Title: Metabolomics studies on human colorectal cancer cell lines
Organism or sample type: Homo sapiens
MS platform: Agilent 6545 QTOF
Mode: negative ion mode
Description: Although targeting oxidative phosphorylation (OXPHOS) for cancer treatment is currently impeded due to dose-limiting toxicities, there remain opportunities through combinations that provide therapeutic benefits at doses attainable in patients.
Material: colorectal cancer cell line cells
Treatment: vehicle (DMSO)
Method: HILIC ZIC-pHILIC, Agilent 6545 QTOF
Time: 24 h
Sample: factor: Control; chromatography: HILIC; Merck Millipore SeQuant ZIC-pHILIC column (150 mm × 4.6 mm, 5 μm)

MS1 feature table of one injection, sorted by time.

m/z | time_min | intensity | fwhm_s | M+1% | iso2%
313.951 | 14.14 | 3.4e3 | 14 | - | -
223.170 | 14.14 | 2.6e3 | 51 | - | -
694.958 | 14.14 | 2.3e3 | 33 | - | -
488.961 | 14.14 | 2.2e3 | 78 | - | -
394.997 | 14.16 | 3.9e3 | 19 | - | -
177.040 | 14.18 | 6.3e3 | 24 | - | -
177.056 | 14.18 | 3.2e3 | 29 | - | -
247.457 | 14.18 | 2.3e3 | 5 | - | -
189.033 | 14.18 | 2.2e3 | 11 | - | -
116.929 | 14.18 | 2.0e3 | 38 | - | -
253.116 | 14.19 | 1.9e3 | 11 | - | -
212.023 | 14.20 | 4.2e3 | 20 | - | -
87.009 | 14.20 | 2.9e3 | 27 | - | -
87.020 | 14.20 | 2.0e3 | 32 | - | -
212.040 | 14.22 | 2.4e3 | 19 | - | -
175.062 | 14.23 | 3.0e3 | 13 | - | -
167.087 | 14.23 | 2.1e3 | 14 | - | -
250.976 | 14.24 | 2.3e3 | 29 | - | -
167.071 | 14.26 | 3.8e3 | 31 | - | -
154.051 | 14.27 | 2.9e3 | 11 | - | -
211.061 | 14.28 | 3.6e3 | 20 | - | -
211.079 | 14.28 | 2.2e3 | 16 | - | -
156.947 | 14.32 | 2.2e3 | 11 | - | -
310.901 | 14.32 | 2.0e3 | 14 | - | -
281.003 | 14.33 | 2.7e3 | 29 | - | -
81.046 | 14.33 | 2.6e3 | 28 | - | -
154.062 | 14.33 | 2.4e3 | 5 | - | -
251.120 | 14.34 | 3.0e3 | 18 | - | -
313.951 | 14.34 | 2.9e3 | 9 | - | -
331.000 | 14.35 | 2.7e3 | 16 | - | -
189.031 | 14.36 | 2.3e3 | 3 | - | -
154.036 | 14.37 | 2.9e3 | 3 | - | -
416.111 | 14.37 | 2.9e3 | 3 | - | -
288.021 | 14.37 | 2.4e3 | 20 | - | -
173.098 | 14.38 | 2.4e3 | 20 | - | -
245.003 | 14.38 | 2.0e3 | 31 | - | -
251.101 | 14.40 | 5.9e3 | 18 | - | -
418.098 | 14.40 | 2.7e3 | 14 | - | -
173.082 | 14.41 | 4.4e3 | 18 | - | -
603.989 | 14.41 | 2.7e3 | 3 | - | -
154.047 | 14.43 | 3.0e3 | 15 | - | -
295.003 | 14.43 | 1.9e3 | 24 | - | -
394.997 | 14.44 | 3.6e3 | 11 | - | -
173.045 | 14.49 | 2.1e3 | 11 | - | -
75.020 | 14.51 | 3.3e3 | 24 | - | -
344.999 | 14.51 | 3.3e3 | 187 | - | -
240.008 | 14.51 | 2.3e3 | 7 | - | -
194.993 | 14.52 | 2.0e3 | 27 | - | -
279.052 | 14.54 | 3.2e3 | 18 | - | -
111.033 | 14.55 | 5.5e3 | 23 | - | -
333.994 | 14.55 | 3.8e3 | 21 | - | -
326.031 | 14.55 | 3.1e3 | 81 | - | -
373.082 | 14.55 | 2.1e3 | 17 | - | -
238.007 | 14.58 | 7.4e3 | 23 | - | -
75.009 | 14.59 | 6.8e3 | 23 | - | -
287.071 | 14.60 | 8.4e3 | 26 | 20 | -
247.449 | 14.60 | 2.5e3 | 9 | - | -
288.054 | 14.61 | 3.3e3 | 23 | - | -
140.072 | 14.61 | 2.5e3 | 105 | - | -
220.008 | 14.61 | 2.1e3 | 18 | - | -
117.019 | 14.62 | 4.0e3 | 25 | - | -
494.994 | 14.62 | 2.6e3 | 11 | - | -
309.995 | 14.62 | 2.4e3 | 18 | - | -
335.011 | 14.63 | 6.2e3 | 26 | - | -
309.014 | 14.63 | 6.1e3 | 21 | 21 | -
560.899 | 14.63 | 5.0e3 | 3 | - | -
117.033 | 14.63 | 2.3e3 | 25 | - | -
317.001 | 14.64 | 5.4e3 | 18 | - | -
281.002 | 14.64 | 2.6e3 | 8 | - | -
130.023 | 14.64 | 2.1e3 | 31 | - | -
386.972 | 14.67 | 5.6e3 | 23 | - | -
386.994 | 14.67 | 3.0e3 | 11 | - | -
240.006 | 14.68 | 3.1e3 | 19 | - | -
242.103 | 14.68 | 2.1e3 | 37 | - | -
315.984 | 14.69 | 3.4e3 | 24 | - | -
137.049 | 14.70 | 3.3e3 | 24 | - | -
469.944 | 14.70 | 3.0e3 | 74 | - | -
238.025 | 14.72 | 3.7e3 | 24 | - | -
603.988 | 14.72 | 2.4e3 | 8 | - | -
326.053 | 14.72 | 2.3e3 | 18 | - | -
560.901 | 14.73 | 4.6e3 | 4 | - | -
252.014 | 14.73 | 2.8e3 | 39 | - | -
418.100 | 14.73 | 2.6e3 | 3 | - | -
255.233 | 14.73 | 2.1e3 | 17 | - | -
181.085 | 14.76 | 6.4e3 | 24 | 15 | -
96.990 | 14.76 | 2.7e3 | 7 | - | -
191.017 | 14.76 | 2.7e3 | 16 | - | -
85.041 | 14.78 | 7.2e3 | 31 | - | -
202.048 | 14.79 | 7.4e3 | 24 | - | -
383.121 | 14.79 | 5.1e3 | 17 | 27 | -
383.143 | 14.79 | 3.4e3 | 14 | - | -
120.053 | 14.80 | 4.9e3 | 24 | - | -
171.013 | 14.80 | 3.3e3 | 172 | - | -
189.032 | 14.80 | 2.7e3 | 8 | - | -
166.014 | 14.80 | 2.1e3 | 16 | - | -
330.983 | 14.81 | 4.4e3 | 7 | - | -
308.012 | 14.81 | 2.4e3 | 26 | - | -
151.061 | 14.82 | 3.5e3 | 18 | - | -
174.971 | 14.82 | 3.4e3 | 5 | - | -
189.037 | 14.82 | 2.1e3 | 22 | - | -
